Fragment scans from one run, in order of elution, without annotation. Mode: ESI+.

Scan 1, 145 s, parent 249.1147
133.0858 62
168.1454 70
189.1171 47
191.0598 66
203.0701 49
204.1423 59
206.1166 64
208.0726 51
216.0294 44
227.1066 62
229.1154 72
231.1062 76
231.1383 52
241.0748 100

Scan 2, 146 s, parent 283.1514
97.0645 6
127.1453 6
139.9764 6
143.1066 6
196.0712 7
206.1047 6
225.1089 6
237.2282 8
243.2288 7
259.0721 6
265.1411 18
275.0675 7
281.1651 6
283.1511 100

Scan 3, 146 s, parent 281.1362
86.0926 100
149.1371 98
193.1541 67
195.9724 76
205.0792 62
235.2002 57
236.0896 57
245.2209 88
246.0600 54
246.2328 62
259.1315 58
265.1364 85
279.1194 76
279.1919 57

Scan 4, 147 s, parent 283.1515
97.0633 7
109.0973 11
143.0984 7
163.1428 7
179.0289 6
183.1115 8
185.0986 6
205.1284 6
209.0788 8
249.1538 8
265.1440 11
266.2578 7
281.1334 8
283.1494 100

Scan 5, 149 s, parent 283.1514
85.0671 7
97.0979 7
153.0559 6
171.1671 7
195.0677 7
225.2196 14
241.2274 8
243.2314 22
249.1455 7
262.2469 6
265.1409 9
267.1662 8
281.1330 10
283.1493 100

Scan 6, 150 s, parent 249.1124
170.9957 9
175.0838 8
181.0827 5
189.0523 11
213.1174 9
215.1360 6
216.0839 6
230.1888 7
231.1236 6
231.2142 7
232.1180 6
233.1102 9
233.1539 8
249.1161 100

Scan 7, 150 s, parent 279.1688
86.0978 25
105.0680 36
120.0812 31
137.0572 15
159.0769 18
166.0858 30
180.0649 20
189.1270 10
193.9741 14
205.0514 10
243.1550 12
251.0732 18
255.1322 11
279.1670 100

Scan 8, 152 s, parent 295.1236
93.0669 11
95.0487 10
103.0409 11
121.1052 11
133.0507 10
134.0529 12
167.1494 26
169.0501 12
199.1681 10
217.1172 8
233.1240 11
255.2321 11
293.1383 21
295.1274 100

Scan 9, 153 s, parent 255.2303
81.0724 12
123.0772 13
123.1207 17
135.0794 14
135.1129 11
157.1269 12
163.0770 13
167.1464 40
171.1339 14
185.1541 16
195.0994 64
216.0073 14
219.2153 33
237.2186 100

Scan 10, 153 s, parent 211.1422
99.0522 25
182.2173 7
194.1236 32
195.1290 33
211.1460 100

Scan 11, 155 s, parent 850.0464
175.9915 5
215.1312 5
226.0669 6
236.9613 5
248.9170 6
367.1021 5
451.9611 5
543.9580 8
563.9742 13
583.9644 6
675.9853 19
807.9995 100
809.0092 16
850.0518 33

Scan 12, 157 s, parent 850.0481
165.9446 4
228.9120 4
245.0463 4
246.9272 5
316.9193 4
352.9991 4
393.0743 4
460.5519 4
543.9628 5
675.9805 12
698.0375 5
808.0008 100
809.0134 21
850.0457 31

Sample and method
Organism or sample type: Homo sapiens
Acquired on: maXis
Preparation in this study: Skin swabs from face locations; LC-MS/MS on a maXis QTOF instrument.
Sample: time: day 14, 88 hours after use; treatment: Colgate facial cleanser; material: facial skin swab
Project: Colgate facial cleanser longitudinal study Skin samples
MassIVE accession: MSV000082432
